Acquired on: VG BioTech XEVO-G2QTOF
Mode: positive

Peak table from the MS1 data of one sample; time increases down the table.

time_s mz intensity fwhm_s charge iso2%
604 169.086 1.8e2 2 - -
604 186.986 2.8e2 1 - -
604 182.964 1.3e2 3 - -
605 223.989 3.2e2 2 - -
605 283.261 3.0e2 4 - -
605 205.084 1.3e2 2 - -
605 186.979 2.9e2 3 - -
605 151.034 2.8e2 4 - -
605 256.915 1.3e2 1 - -
605 140.991 1.7e2 2 - -
605 160.981 1.6e2 2 - -
605 176.093 1.5e2 3 - -
605 148.057 1.3e2 3 - -
606 131.532 3.7e2 1 - -
606 279.159 2.2e2 2 - -
606 190.957 1.9e2 5 - -
606 94.046 2.3e2 1 - -
606 281.243 1.7e2 3 - -
606 140.995 3.2e2 2 - -
606 132.531 1.8e2 2 - -
606 101.068 1.5e2 2 - -
607 112.519 3.3e2 9 - -
607 283.267 2.4e2 5 - -
607 114.015 1.8e2 4 - -
607 447.257 1.7e2 2 - -
607 279.164 1.7e2 2 - -
607 149.936 1.6e2 1 - -
607 465.258 1.7e2 2 - -
607 153.127 1.4e2 1 - -
607 449.117 1.4e2 4 - -
608 128.107 2.3e2 3 - -
608 223.991 2.2e2 3 - -
608 91.502 3.1e2 5 - -
608 163.037 2.2e2 1 - -
608 106.086 1.5e2 2 - -
608 311.251 1.3e2 2 - -
609 381.081 2.0e2 3 - -
609 85.075 3.0e2 1 - -
609 101.071 2.2e2 1 - -
609 91.505 1.5e2 2 - -
609 178.995 1.3e2 2 - -
609 283.266 3.3e2 4 - -
609 182.962 2.4e2 3 - -
609 158.962 1.5e2 3 - -
610 109.522 1.6e2 3 - -
610 149.930 1.4e2 6 - -
610 150.027 1.3e2 2 - -
611 94.047 3.9e2 3 - -
611 140.997 3.0e2 3 - -
611 156.991 2.0e2 5 - -
611 447.252 2.0e2 7 - -
611 176.090 1.3e2 4 - -
611 284.263 1.3e2 3 - -
612 140.992 3.2e2 3 - -
612 148.060 2.6e2 9 - -
612 141.981 2.6e2 4 - -
612 131.533 2.4e2 8 - -
612 283.255 2.2e2 2 - -
612 131.536 1.8e2 3 - -
613 284.909 2.3e2 1 - -
613 381.084 1.9e2 3 - -
613 279.225 1.3e2 1 - -
613 178.990 1.2e2 4 - -
613 110.020 1.9e2 4 - -
613 158.987 1.3e2 5 - -
613 297.240 1.2e2 3 - -
613 151.035 2.2e2 1 - -
613 176.094 1.4e2 2 - -
613 149.028 1.3e2 2 - -
614 112.518 3.4e2 3 - -
614 94.044 2.8e2 2 - -
614 142.987 1.5e2 2 - -
614 132.531 1.6e2 2 - -
614 188.953 1.5e2 2 - -
614 149.929 1.4e2 3 - -
614 171.153 1.3e2 2 - -
614 256.912 1.7e2 1 - -
614 128.108 1.7e2 2 - -
615 147.930 2.1e2 2 - -
615 449.110 1.5e2 2 - -
615 465.268 1.4e2 1 - -
615 142.121 3.3e2 2 - -
615 149.932 2.0e2 9 - -
615 158.961 1.7e2 3 - -
615 171.148 1.4e2 2 - -
615 381.084 1.6e2 2 - -
615 164.039 1.2e2 3 - -
616 188.957 2.4e2 3 - -
616 128.104 1.4e2 2 - -
616 130.049 2.8e2 9 - -
617 148.058 2.5e2 3 - -
617 465.254 1.6e2 2 - -
617 297.240 1.3e2 2 - -
617 113.102 1.5e2 2 - -
617 255.233 1.7e2 1 - -
618 151.036 2.4e2 2 - -
618 286.906 1.2e2 2 - -
618 223.989 3.4e2 3 - -
618 182.956 1.8e2 3 - -
618 149.026 1.5e2 3 - -
